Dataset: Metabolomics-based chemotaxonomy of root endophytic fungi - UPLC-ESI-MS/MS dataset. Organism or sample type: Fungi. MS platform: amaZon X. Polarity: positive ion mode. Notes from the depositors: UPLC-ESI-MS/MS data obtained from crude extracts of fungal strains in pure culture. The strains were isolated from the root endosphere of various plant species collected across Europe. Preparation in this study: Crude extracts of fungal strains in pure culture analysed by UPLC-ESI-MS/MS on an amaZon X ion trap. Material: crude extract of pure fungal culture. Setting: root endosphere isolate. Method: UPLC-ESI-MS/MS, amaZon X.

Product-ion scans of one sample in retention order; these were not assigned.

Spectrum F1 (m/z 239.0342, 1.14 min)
#Mass,Abundance
133.074,0.294
151.090,0.306
175.022,0.476
178.862,0.273
190.959,0.173
209.116,0.446
210.034,0.177
213.817,0.677
219.197,1.000
222.022,0.333

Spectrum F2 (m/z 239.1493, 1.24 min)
#Mass,Abundance
108.084,0.332
109.034,0.354
123.133,0.372
177.058,0.650
179.083,1.000
183.065,0.472
211.013,0.437
219.107,0.892
220.028,0.317
221.035,0.783

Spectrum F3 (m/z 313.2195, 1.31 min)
#Mass,Abundance
109.090,0.929
123.065,0.869
125.105,0.484
133.111,0.953
133.991,0.363
233.086,0.374
237.295,0.367
239.153,0.451
257.151,1.000
294.047,0.693

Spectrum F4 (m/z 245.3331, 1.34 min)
#Mass,Abundance
120.089,0.626
142.116,0.092
165.108,0.124
172.182,0.079
197.113,0.255
208.086,0.101
215.990,0.071
217.060,1.000
218.214,0.174
226.095,0.087

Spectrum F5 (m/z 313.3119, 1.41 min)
#Mass,Abundance
103.080,0.230
109.042,1.000
123.088,0.345
137.115,0.260
163.133,0.264
237.273,0.327
257.065,0.744
278.175,0.398
295.206,0.550
297.029,0.372

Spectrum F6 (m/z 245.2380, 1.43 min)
#Mass,Abundance
103.024,0.104
120.082,1.000
163.178,0.103
186.121,0.374
187.182,0.156
215.022,0.107
217.022,0.648
217.173,0.267
224.949,0.297
227.019,0.207

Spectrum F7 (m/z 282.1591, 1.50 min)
#Mass,Abundance
149.113,0.246
163.006,0.196
180.025,0.180
247.192,0.861
254.884,0.159
262.044,0.174
263.230,0.673
264.250,0.155
265.205,1.000
266.709,0.198

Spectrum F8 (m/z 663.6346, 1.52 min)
#Mass,Abundance
495.263,0.290
496.164,0.131
496.386,0.050
551.295,0.775
552.298,0.463
553.322,0.059
607.333,1.000
608.328,0.294
626.017,0.056
647.391,0.051

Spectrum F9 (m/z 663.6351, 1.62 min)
#Mass,Abundance
495.302,0.264
496.189,0.151
551.268,0.966
551.479,0.061
551.843,0.047
552.258,0.342
553.300,0.054
607.304,1.000
607.631,0.040
608.354,0.165

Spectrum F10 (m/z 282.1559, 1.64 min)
#Mass,Abundance
135.085,0.197
139.163,0.177
191.050,0.296
209.974,0.381
245.206,0.524
247.212,0.955
249.009,0.165
257.978,0.699
263.174,1.000
265.165,0.954

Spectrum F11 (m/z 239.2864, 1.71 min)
#Mass,Abundance
131.053,0.183
133.072,0.183
177.959,0.128
179.037,0.543
211.051,0.160
211.244,0.255
214.897,0.154
219.010,1.000
219.237,0.678
220.070,0.246

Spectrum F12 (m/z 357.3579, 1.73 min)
#Mass,Abundance
133.050,1.000
145.074,0.814
177.065,0.305
250.990,0.298
265.168,0.528
313.098,0.314
324.179,0.264
333.119,0.268
339.204,0.591
339.385,0.473

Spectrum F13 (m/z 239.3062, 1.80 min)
#Mass,Abundance
111.029,0.403
151.105,0.351
153.041,0.289
179.058,1.000
195.037,0.268
201.084,0.258
211.098,0.451
213.991,0.268
219.121,0.912
221.081,0.970

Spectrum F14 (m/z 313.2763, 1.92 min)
#Mass,Abundance
123.083,0.775
133.142,0.416
134.053,0.322
137.049,0.693
151.007,0.479
219.176,1.000
253.222,0.321
257.270,0.478
276.974,0.407
295.205,0.333

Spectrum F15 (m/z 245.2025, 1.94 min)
#Mass,Abundance
101.000,0.138
119.067,0.186
120.026,1.000
183.087,0.208
185.001,0.255
215.039,0.315
217.037,0.988
224.832,0.204
226.014,0.333
226.953,0.130

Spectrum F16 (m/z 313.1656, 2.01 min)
#Mass,Abundance
109.088,0.641
123.011,0.460
133.074,0.565
145.074,0.563
207.107,0.451
237.174,0.588
257.226,1.000
293.155,0.512
302.772,0.553
311.082,0.480

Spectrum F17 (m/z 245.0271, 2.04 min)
#Mass,Abundance
120.038,0.783
130.987,0.260
161.084,0.089
162.022,0.115
186.210,0.658
197.240,0.106
199.070,0.170
217.025,1.000
226.935,0.090
227.928,0.139

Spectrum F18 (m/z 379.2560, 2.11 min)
#Mass,Abundance
157.106,0.383
159.010,0.357
171.078,0.554
252.127,1.000
253.198,0.554
332.096,0.417
334.034,0.787
334.241,0.385
355.725,0.362
360.363,0.338

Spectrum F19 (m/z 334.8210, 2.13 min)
#Mass,Abundance
259.926,0.347
280.979,0.339
284.068,0.340
286.035,0.488
291.122,0.355
310.877,0.494
315.180,1.000
320.079,0.290
329.710,0.380
331.117,0.373

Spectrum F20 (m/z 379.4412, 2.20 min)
#Mass,Abundance
188.147,0.239
252.207,0.350
253.162,0.338
267.866,0.263
309.272,0.277
334.086,1.000
356.900,0.300
359.929,0.311
361.051,0.485
361.857,0.441

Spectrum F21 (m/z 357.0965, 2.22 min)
#Mass,Abundance
133.037,1.000
145.081,0.482
195.141,0.467
247.162,0.457
265.224,0.913
283.133,0.375
337.055,0.340
337.276,0.359
339.173,0.509
339.993,0.329

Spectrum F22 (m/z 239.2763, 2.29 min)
#Mass,Abundance
106.991,0.289
110.115,0.239
135.078,0.319
160.959,0.267
179.031,0.311
194.840,0.252
203.148,0.312
210.930,0.349
219.011,1.000
219.994,0.442

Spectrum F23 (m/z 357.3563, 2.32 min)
#Mass,Abundance
133.056,1.000
145.053,0.616
207.046,0.344
251.078,0.650
265.145,0.472
266.229,0.418
268.999,0.318
330.334,0.288
336.167,0.378
339.285,0.880

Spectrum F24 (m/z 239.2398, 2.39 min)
#Mass,Abundance
133.150,0.209
137.147,0.214
175.931,0.275
177.067,0.321
178.962,0.444
203.072,0.384
210.097,0.242
210.994,0.203
219.098,1.000
221.072,0.690

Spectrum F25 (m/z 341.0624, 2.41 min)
#Mass,Abundance
135.059,0.669
176.934,0.772
255.887,0.697
265.217,0.877
279.209,0.959
283.189,1.000
308.227,0.593
312.058,0.745
325.831,0.700
327.043,0.825

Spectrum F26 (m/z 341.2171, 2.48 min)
#Mass,Abundance
103.104,0.514
125.030,0.414
151.072,0.765
240.999,0.507
282.354,0.349
286.201,0.375
304.228,0.428
322.244,1.000
323.177,0.473
326.122,0.303

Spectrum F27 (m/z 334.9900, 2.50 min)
#Mass,Abundance
134.991,0.527
216.022,0.496
238.946,0.874
291.042,0.548
294.086,0.515
304.053,0.788
314.888,0.554
315.271,0.806
315.953,1.000
317.055,0.500

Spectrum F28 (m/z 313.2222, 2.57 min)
#Mass,Abundance
123.100,0.614
133.037,0.773
136.974,0.342
145.106,1.000
181.037,0.436
237.105,0.425
239.105,0.314
257.237,0.581
293.069,0.466
294.198,0.534

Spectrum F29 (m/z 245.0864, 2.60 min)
#Mass,Abundance
120.076,1.000
120.953,0.090
147.990,0.083
185.054,0.082
186.217,0.156
189.078,0.127
193.116,0.103
215.026,0.157
217.105,0.923
224.960,0.074

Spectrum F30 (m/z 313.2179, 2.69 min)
#Mass,Abundance
109.000,0.303
123.087,0.299
133.022,1.000
145.055,0.596
153.022,0.352
219.218,0.298
237.114,0.272
284.837,0.279
293.095,0.454
294.958,0.378

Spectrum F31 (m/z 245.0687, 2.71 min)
#Mass,Abundance
120.039,1.000
131.076,0.179
139.022,0.132
182.897,0.210
185.012,0.145
186.162,0.603
187.240,0.156
215.188,0.193
217.040,0.698
222.928,0.141

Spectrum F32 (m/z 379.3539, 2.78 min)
#Mass,Abundance
195.096,0.851
199.089,0.660
293.259,0.661
332.095,0.558
334.141,0.948
356.699,0.704
360.013,1.000
361.129,0.505
362.003,0.683
374.995,0.840

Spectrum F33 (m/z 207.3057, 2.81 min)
#Mass,Abundance
137.084,0.309
143.146,0.184
148.928,0.183
159.053,0.393
159.928,0.129
177.021,0.151
187.034,0.531
187.994,1.000
188.995,0.289
195.865,0.240

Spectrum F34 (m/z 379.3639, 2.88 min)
#Mass,Abundance
121.106,0.339
185.013,0.450
241.084,0.512
252.109,1.000
273.116,0.395
303.322,0.340
308.866,0.548
334.100,0.649
360.936,0.604
367.866,0.424

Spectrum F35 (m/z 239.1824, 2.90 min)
#Mass,Abundance
179.007,0.576
181.033,0.728
193.150,0.646
193.930,0.524
196.068,0.608
211.052,0.485
213.116,0.594
218.972,1.000
219.258,0.503
221.156,0.668

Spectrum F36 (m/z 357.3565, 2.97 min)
#Mass,Abundance
133.064,1.000
145.071,0.604
189.051,0.183
195.052,0.191
207.092,0.383
251.055,0.285
265.253,0.119
269.104,0.281
295.136,0.164
313.031,0.159

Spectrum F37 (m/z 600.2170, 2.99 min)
#Mass,Abundance
359.053,0.223
360.069,0.100
374.075,0.306
375.078,0.115
390.068,0.815
391.053,0.182
418.030,1.000
419.048,0.211
420.034,0.294
540.012,0.302

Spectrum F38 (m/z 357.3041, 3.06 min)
#Mass,Abundance
133.075,1.000
145.042,0.409
146.042,0.131
163.137,0.201
207.018,0.216
251.015,0.312
295.049,0.201
313.090,0.491
328.157,0.169
339.119,0.234

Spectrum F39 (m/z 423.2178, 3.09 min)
#Mass,Abundance
283.157,0.134
367.929,0.276
373.053,0.150
378.030,0.156
393.934,0.182
403.107,0.161
404.101,1.000
405.016,0.494
406.098,0.471
418.899,0.132

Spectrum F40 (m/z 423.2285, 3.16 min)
#Mass,Abundance
239.123,0.198
337.988,0.236
347.041,0.222
360.061,0.281
386.048,0.239
393.842,0.239
404.061,1.000
405.060,0.327
405.334,0.371
406.123,0.305

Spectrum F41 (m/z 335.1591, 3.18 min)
#Mass,Abundance
113.959,0.377
275.054,0.426
311.887,0.455
313.910,1.000
315.056,0.567
315.288,0.863
316.137,0.912
317.001,0.578
318.159,0.853
323.370,0.407

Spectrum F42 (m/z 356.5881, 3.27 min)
#Mass,Abundance
133.063,0.274
145.063,0.235
269.050,0.204
281.971,0.294
285.174,0.218
286.028,0.289
294.256,0.198
295.173,0.271
313.887,1.000
314.176,0.646

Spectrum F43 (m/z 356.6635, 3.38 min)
#Mass,Abundance
133.074,1.000
145.054,0.625
177.044,0.152
188.980,0.242
207.056,0.342
251.053,0.285
269.037,0.170
295.136,0.168
313.141,0.267
339.138,0.167

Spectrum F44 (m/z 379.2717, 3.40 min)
#Mass,Abundance
252.113,0.560
253.102,0.605
293.173,0.621
309.272,0.567
332.153,0.620
334.134,0.760
359.013,1.000
360.007,0.646
362.018,0.691
368.709,0.548

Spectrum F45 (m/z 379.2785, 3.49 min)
#Mass,Abundance
192.067,0.406
195.039,0.408
287.116,0.387
295.092,0.637
299.742,0.358
314.991,0.803
359.011,0.539
361.207,0.417
361.993,0.456
368.838,1.000

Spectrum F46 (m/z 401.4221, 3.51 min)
#Mass,Abundance
133.071,1.000
145.049,0.661
177.046,0.378
189.053,0.256
195.054,0.278
207.093,0.312
251.075,0.409
295.103,0.373
313.133,0.828
357.164,0.581

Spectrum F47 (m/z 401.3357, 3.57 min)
#Mass,Abundance
133.098,1.000
145.063,0.583
177.049,0.323
189.024,0.446
195.053,0.257
207.047,0.308
251.076,0.435
295.073,0.316
313.132,0.451
357.136,0.354

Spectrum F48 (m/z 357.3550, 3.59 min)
#Mass,Abundance
133.048,1.000
145.041,0.664
177.079,0.224
189.083,0.259
195.071,0.300
207.087,0.243
251.084,0.528
269.074,0.233
295.104,0.194
313.112,0.297

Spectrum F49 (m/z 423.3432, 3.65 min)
#Mass,Abundance
332.148,0.165
333.067,0.175
350.025,0.481
360.028,0.290
375.985,0.471
377.104,0.241
379.125,1.000
401.272,0.165
404.029,0.845
405.113,0.283

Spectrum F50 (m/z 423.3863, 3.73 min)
#Mass,Abundance
217.022,0.209
218.084,0.276
291.076,0.226
313.191,0.295
351.119,0.229
361.137,0.422
376.029,0.260
379.230,1.000
380.084,0.418
404.096,0.977

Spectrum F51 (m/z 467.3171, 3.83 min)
#Mass,Abundance
282.961,0.129
361.218,0.131
379.178,0.239
405.153,0.216
406.062,0.130
423.176,1.000
426.491,0.153
448.264,0.353
449.121,0.385
451.162,0.241

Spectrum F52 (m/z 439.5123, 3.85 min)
#Mass,Abundance
289.098,0.283
307.049,0.417
351.058,0.487
352.047,0.178
379.169,0.167
380.083,0.209
385.970,0.178
395.041,1.000
396.227,0.169
429.397,0.184

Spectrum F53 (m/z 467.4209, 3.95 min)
#Mass,Abundance
317.117,0.285
361.212,0.433
379.180,0.509
406.066,0.375
423.228,1.000
429.053,0.223
436.928,0.423
447.956,0.328
448.181,0.723
449.306,0.341

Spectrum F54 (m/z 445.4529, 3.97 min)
#Mass,Abundance
133.093,1.000
145.043,0.449
177.058,0.454
189.046,0.495
215.061,0.393
239.075,0.469
251.104,0.431
339.154,0.382
357.163,0.817
401.141,0.679

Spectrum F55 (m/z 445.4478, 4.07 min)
#Mass,Abundance
133.038,1.000
177.033,0.774
189.095,0.487
215.039,0.396
239.089,0.513
251.084,0.862
295.142,0.433
339.171,0.348
357.173,0.728
401.175,0.681

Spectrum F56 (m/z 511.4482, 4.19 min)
#Mass,Abundance
293.116,0.278
361.115,0.273
379.308,0.251
405.209,0.333
449.152,0.258
466.462,0.264
467.236,1.000
468.266,0.543
492.835,0.269
493.200,0.483

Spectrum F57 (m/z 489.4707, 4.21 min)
#Mass,Abundance
145.055,0.381
177.021,0.562
215.035,0.370
221.042,0.254
251.049,0.306
295.079,0.563
339.103,0.297
383.126,0.290
401.155,1.000
445.192,0.692

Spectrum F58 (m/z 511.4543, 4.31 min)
#Mass,Abundance
273.116,0.419
285.178,0.308
362.178,0.285
379.166,0.404
421.241,0.288
425.865,0.307
466.022,0.262
467.027,1.000
467.289,0.782
482.178,0.440

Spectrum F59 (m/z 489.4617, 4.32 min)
#Mass,Abundance
177.071,0.888
189.077,0.385
215.078,0.589
221.077,0.395
239.132,0.988
283.098,0.587
295.082,0.690
401.221,0.735
445.261,1.000
471.197,0.480

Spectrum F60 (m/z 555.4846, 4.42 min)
#Mass,Abundance
305.232,0.319
405.126,0.574
416.834,0.276
492.147,0.375
493.177,0.635
496.178,0.309
511.144,1.000
512.253,0.831
518.272,0.242
537.094,0.350

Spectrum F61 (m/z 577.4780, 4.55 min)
#Mass,Abundance
188.904,0.358
215.100,0.401
232.961,0.300
283.180,0.605
295.071,0.295
339.093,0.801
383.164,0.427
489.193,1.000
533.189,0.838
560.239,0.315

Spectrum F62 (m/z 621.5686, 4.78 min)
#Mass,Abundance
177.029,0.989
189.051,0.509
265.116,0.403
283.134,0.998
295.132,0.403
471.069,0.369
533.208,0.847
577.345,1.000
601.888,0.862
603.130,0.450

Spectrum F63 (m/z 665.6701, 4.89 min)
#Mass,Abundance
215.019,0.480
283.174,1.000
295.146,0.510
471.222,0.903
548.366,0.531
577.154,0.478
608.181,0.703
621.078,0.472
622.260,0.457
647.328,0.488

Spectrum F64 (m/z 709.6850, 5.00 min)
#Mass,Abundance
215.111,0.394
239.101,0.671
259.086,0.342
327.178,0.557
339.114,0.347
489.328,0.333
577.260,0.314
603.213,0.384
621.272,1.000
665.297,0.606

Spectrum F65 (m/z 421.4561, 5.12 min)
#Mass,Abundance
133.052,1.000
177.069,0.654
192.041,0.644
214.084,0.875
236.085,0.594
239.114,0.549
258.047,0.541
327.175,0.659
371.149,0.717
399.199,0.434

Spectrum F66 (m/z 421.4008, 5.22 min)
#Mass,Abundance
133.028,0.121
358.035,0.129
360.102,1.000
361.148,0.101
402.101,0.154
403.194,0.204
404.083,0.276
405.110,0.135
407.053,0.146
410.678,0.099

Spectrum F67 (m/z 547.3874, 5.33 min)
#Mass,Abundance
459.144,0.035
461.111,0.037
485.093,1.000
486.065,0.333
487.068,0.060
503.092,0.122
504.042,0.053
511.083,0.048
529.025,0.421
530.025,0.130

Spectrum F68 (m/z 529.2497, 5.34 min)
#Mass,Abundance
467.041,0.157
468.068,0.071
483.050,0.099
485.058,1.000
486.076,0.253
492.985,0.088
501.052,0.147
502.075,0.106
511.020,0.736
512.058,0.200

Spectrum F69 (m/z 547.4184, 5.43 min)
#Mass,Abundance
467.109,0.041
483.135,0.064
485.067,1.000
486.065,0.315
487.082,0.056
503.096,0.133
511.072,0.046
529.037,0.565
530.037,0.201
531.091,0.053

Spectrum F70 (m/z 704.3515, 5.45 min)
#Mass,Abundance
493.041,0.046
511.033,0.046
513.128,0.110
515.070,0.043
528.102,0.054
529.032,0.955
530.055,0.333
531.052,1.000
532.069,0.382
686.033,0.042

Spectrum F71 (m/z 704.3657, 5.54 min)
#Mass,Abundance
493.054,0.040
511.096,0.038
513.119,0.071
514.032,0.059
529.023,0.810
530.090,0.353
531.075,1.000
532.034,0.270
684.075,0.026
686.066,0.027

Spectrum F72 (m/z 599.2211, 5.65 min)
#Mass,Abundance
473.107,0.033
473.992,0.056
518.030,0.049
553.053,1.000
554.006,0.573
555.114,0.128
580.132,0.037
581.089,0.037
582.037,0.032
599.221,0.234

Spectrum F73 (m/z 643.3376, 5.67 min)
#Mass,Abundance
331.189,0.112
489.117,0.150
511.242,0.147
529.076,0.100
537.284,0.104
599.295,0.307
623.094,0.103
624.132,1.000
625.139,0.360
626.209,0.121

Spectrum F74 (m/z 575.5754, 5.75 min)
#Mass,Abundance
485.080,0.179
486.049,0.047
489.129,0.061
513.076,0.567
514.083,0.250
531.028,1.000
532.039,0.284
533.021,0.031
557.102,0.034
558.971,0.034

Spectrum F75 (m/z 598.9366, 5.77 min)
#Mass,Abundance
442.201,0.056
460.193,0.963
461.166,0.106
473.112,0.058
553.000,1.000
554.000,0.284
555.111,0.148
578.950,0.070
580.099,0.060
581.080,0.058

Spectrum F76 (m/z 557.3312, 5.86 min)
#Mass,Abundance
451.106,0.062
467.081,0.106
495.088,0.469
496.078,0.166
511.113,0.086
513.037,1.000
514.051,0.350
529.067,0.150
539.007,0.199
540.038,0.119

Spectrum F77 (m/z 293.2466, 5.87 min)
#Mass,Abundance
213.014,0.024
229.002,0.029
231.101,0.023
239.034,0.110
247.039,0.043
257.059,0.942
258.038,0.151
275.047,1.000
275.724,0.023
276.033,0.122

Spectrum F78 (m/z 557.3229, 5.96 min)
#Mass,Abundance
338.984,0.169
467.111,0.111
495.081,0.521
496.067,0.195
511.057,0.100
513.066,1.000
514.075,0.286
529.023,0.115
539.018,0.339
555.237,0.293

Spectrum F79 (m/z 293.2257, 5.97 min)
#Mass,Abundance
203.087,0.044
219.041,0.015
229.067,0.057
231.061,0.060
239.048,0.061
247.065,0.136
257.031,0.983
258.031,0.135
275.037,1.000
276.040,0.115

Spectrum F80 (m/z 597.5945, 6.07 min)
#Mass,Abundance
491.003,0.155
535.048,0.432
536.068,0.176
555.185,0.133
561.050,0.247
578.255,0.797
578.985,1.000
579.271,0.386
579.961,0.206
580.920,0.217

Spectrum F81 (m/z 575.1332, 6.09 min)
#Mass,Abundance
325.012,0.110
325.991,0.100
357.011,0.073
487.083,0.085
513.048,0.236
531.034,0.118
555.043,0.127
556.039,0.346
557.018,1.000
557.979,0.281

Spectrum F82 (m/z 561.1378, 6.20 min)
#Mass,Abundance
312.987,0.167
324.965,0.721
453.037,0.235
471.055,0.176
497.051,0.418
499.063,0.327
515.041,0.625
516.019,0.228
542.998,1.000
544.012,0.297

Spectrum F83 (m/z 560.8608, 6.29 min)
#Mass,Abundance
312.977,0.233
324.975,0.639
453.046,0.326
471.042,0.214
497.026,0.262
499.070,0.219
500.954,0.374
515.038,0.822
543.027,1.000
544.081,0.237

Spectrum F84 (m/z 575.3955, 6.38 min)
#Mass,Abundance
513.059,0.148
516.997,0.114
529.012,0.464
530.021,0.192
530.992,0.093
547.015,0.466
548.033,0.096
556.993,1.000
557.963,0.372
558.965,0.060

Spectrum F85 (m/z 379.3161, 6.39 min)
#Mass,Abundance
201.032,0.318
203.139,0.109
215.054,0.370
219.069,0.394
297.160,0.277
307.132,0.205
325.148,0.461
343.144,0.515
361.133,1.000
362.094,0.135

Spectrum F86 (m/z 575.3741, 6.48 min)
#Mass,Abundance
358.952,0.684
512.078,0.186
513.002,0.245
528.999,0.272
547.010,0.365
548.034,0.209
556.000,0.219
556.997,1.000
558.015,0.345
559.022,0.195

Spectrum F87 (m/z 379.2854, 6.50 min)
#Mass,Abundance
201.089,0.224
219.087,0.204
297.119,0.267
325.171,0.422
329.197,0.309
343.157,0.599
347.183,0.815
359.154,0.438
361.147,1.000
362.127,0.150

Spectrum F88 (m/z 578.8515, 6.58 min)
#Mass,Abundance
471.056,0.214
501.062,0.259
515.057,0.148
517.025,0.208
533.026,0.827
543.034,0.344
559.040,0.661
560.012,0.212
561.011,1.000
562.030,0.238

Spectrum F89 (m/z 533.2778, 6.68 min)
#Mass,Abundance
284.993,0.482
453.030,0.400
471.077,0.477
472.067,0.192
487.018,0.143
489.055,0.301
497.033,1.000
498.007,0.330
515.010,0.934
516.015,0.260

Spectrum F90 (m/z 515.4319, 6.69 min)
#Mass,Abundance
453.047,0.227
454.034,0.064
469.044,0.256
470.105,0.068
471.042,0.421
472.105,0.116
487.131,0.091
497.035,1.000
498.048,0.374
499.034,0.209

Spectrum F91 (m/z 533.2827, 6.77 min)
#Mass,Abundance
284.977,0.415
453.057,0.372
471.060,0.454
487.028,0.185
489.067,0.378
497.035,0.855
498.027,0.288
514.101,0.174
515.020,1.000
516.000,0.258

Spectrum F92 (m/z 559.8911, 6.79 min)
#Mass,Abundance
309.006,0.280
501.035,0.246
508.997,0.267
515.055,0.359
517.070,0.657
525.044,0.313
529.073,0.504
541.062,1.000
542.074,0.390
542.998,0.830

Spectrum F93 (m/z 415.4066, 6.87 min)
#Mass,Abundance
199.111,0.118
217.041,0.082
238.112,0.069
302.115,1.000
303.104,0.184
312.171,0.639
313.124,0.146
330.134,0.086
358.153,0.074
397.179,0.066

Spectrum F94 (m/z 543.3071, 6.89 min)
#Mass,Abundance
325.024,0.066
497.070,0.141
499.132,0.067
501.065,0.579
502.034,0.167
503.029,0.037
507.022,0.119
525.003,1.000
525.998,0.347
527.013,0.057

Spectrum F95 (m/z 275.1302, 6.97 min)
#Mass,Abundance
198.982,0.133
205.924,0.107
209.022,0.143
228.913,0.397
236.991,0.110
242.959,0.114
245.866,0.080
246.996,0.079
255.159,0.115
257.039,1.000

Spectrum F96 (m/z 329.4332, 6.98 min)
#Mass,Abundance
147.108,0.118
187.137,0.147
247.121,0.100
251.098,0.124
255.108,0.097
265.145,0.097
273.109,0.163
293.136,0.494
311.161,1.000
312.157,0.155

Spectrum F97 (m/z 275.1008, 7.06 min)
#Mass,Abundance
204.968,0.432
214.991,0.127
218.930,0.125
228.997,0.136
233.047,0.135
255.108,0.577
256.991,1.000
257.954,0.236
260.116,0.157
261.005,0.128

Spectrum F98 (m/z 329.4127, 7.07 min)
#Mass,Abundance
147.114,0.133
187.092,0.197
201.138,0.125
247.053,0.152
255.082,0.120
273.127,0.180
283.225,0.142
293.160,0.411
311.149,1.000
312.184,0.205

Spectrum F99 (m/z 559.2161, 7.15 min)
#Mass,Abundance
323.044,0.170
469.117,0.122
497.114,0.120
498.116,0.067
513.065,0.092
515.104,0.105
531.060,0.107
541.077,1.000
542.043,0.375
543.019,0.062

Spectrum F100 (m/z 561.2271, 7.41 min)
#Mass,Abundance
340.997,0.411
497.053,0.427
498.045,0.236
501.041,0.321
515.043,0.975
516.041,0.322
525.026,0.863
526.028,0.335
542.997,1.000
543.980,0.273

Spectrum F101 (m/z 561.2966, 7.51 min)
#Mass,Abundance
340.999,0.385
497.042,0.376
501.028,0.205
515.037,1.000
516.052,0.353
517.081,0.248
525.038,0.810
526.031,0.308
542.988,0.896
544.021,0.309

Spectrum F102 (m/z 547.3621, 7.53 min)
#Mass,Abundance
217.031,0.139
244.980,0.056
257.045,0.064
273.021,0.329
273.988,0.063
275.016,1.000
276.024,0.157
461.043,0.097
498.005,0.095
528.959,0.058

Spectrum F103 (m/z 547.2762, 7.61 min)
#Mass,Abundance
205.058,0.180
217.016,0.198
273.020,0.651
273.990,0.134
275.030,1.000
275.986,0.195
286.968,0.130
501.026,0.255
529.016,0.669
530.027,0.157

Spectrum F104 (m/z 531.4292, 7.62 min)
#Mass,Abundance
259.013,0.135
273.006,0.074
485.136,0.069
486.034,0.045
487.101,1.000
488.091,0.259
489.113,0.052
513.030,0.117
514.088,0.038
514.954,0.027

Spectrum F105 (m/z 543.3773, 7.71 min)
#Mass,Abundance
175.017,0.133
203.012,0.278
244.960,1.000
245.971,0.145
296.970,0.324
298.969,0.953
300.008,0.208
515.025,0.285
516.029,0.134
525.015,0.436

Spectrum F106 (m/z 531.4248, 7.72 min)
#Mass,Abundance
258.977,0.136
324.067,0.070
485.043,0.165
486.044,0.084
487.069,1.000
488.091,0.393
495.106,0.079
512.994,0.353
513.997,0.212
515.069,0.529

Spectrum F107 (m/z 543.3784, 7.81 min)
#Mass,Abundance
202.983,0.134
244.969,0.509
296.992,0.133
299.008,0.466
469.057,0.125
507.007,0.577
508.005,0.221
515.015,0.181
525.015,1.000
526.013,0.291

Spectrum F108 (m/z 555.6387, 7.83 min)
#Mass,Abundance
437.008,0.171
451.040,0.113
469.079,0.195
483.076,0.137
511.066,0.117
512.057,0.068
513.006,0.066
527.058,1.000
528.023,0.362
529.032,0.104

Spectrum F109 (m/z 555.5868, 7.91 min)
#Mass,Abundance
437.058,0.082
441.064,0.067
451.032,0.099
469.063,0.095
483.057,0.147
511.045,0.119
512.025,0.050
513.038,0.063
527.008,1.000
528.020,0.286

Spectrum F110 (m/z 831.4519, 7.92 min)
#Mass,Abundance
597.009,0.217
611.001,0.124
769.123,0.112
770.102,0.105
803.064,1.000
804.051,0.489
811.046,0.162
813.051,0.722
814.079,0.339
815.044,0.150

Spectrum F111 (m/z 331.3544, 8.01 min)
#Mass,Abundance
189.154,0.077
191.144,0.095
221.055,0.025
239.166,0.021
253.159,0.025
277.174,0.024
295.170,0.341
296.209,0.070
313.194,1.000
314.192,0.205

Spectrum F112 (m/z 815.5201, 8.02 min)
#Mass,Abundance
251.017,0.071
278.998,0.207
309.960,0.097
324.992,1.000
325.965,0.192
769.078,0.054
771.073,0.062
787.121,0.067
797.067,0.188
798.026,0.116

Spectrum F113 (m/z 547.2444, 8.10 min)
#Mass,Abundance
273.036,0.361
274.992,0.430
324.999,0.446
461.043,0.632
483.005,1.000
484.005,0.337
501.028,0.935
502.017,0.283
511.028,0.466
529.010,0.798

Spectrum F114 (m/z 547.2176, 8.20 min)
#Mass,Abundance
272.987,0.686
275.035,0.386
324.999,0.331
461.044,0.599
483.045,0.892
484.012,0.413
501.007,1.000
510.980,0.482
528.980,0.983
529.979,0.263

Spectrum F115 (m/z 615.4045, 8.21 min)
#Mass,Abundance
286.989,0.315
287.993,0.074
329.159,0.065
393.040,0.072
409.010,0.070
579.226,0.302
580.195,0.120
597.169,1.000
598.163,0.357
599.125,0.152

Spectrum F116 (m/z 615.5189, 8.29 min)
#Mass,Abundance
201.103,0.174
385.082,0.123
551.141,0.089
561.172,0.144
569.193,0.146
579.152,0.282
580.143,0.123
597.173,1.000
598.154,0.290
599.174,0.097

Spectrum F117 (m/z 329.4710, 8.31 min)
#Mass,Abundance
141.031,0.124
187.078,0.126
201.134,0.160
247.139,0.139
251.109,0.250
269.131,0.112
293.161,0.383
310.307,0.109
311.169,1.000
312.140,0.164

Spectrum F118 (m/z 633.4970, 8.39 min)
#Mass,Abundance
287.035,0.145
513.159,0.157
571.206,0.131
579.183,0.235
580.175,0.133
597.162,0.608
598.095,0.183
614.147,0.216
615.152,1.000
616.151,0.259
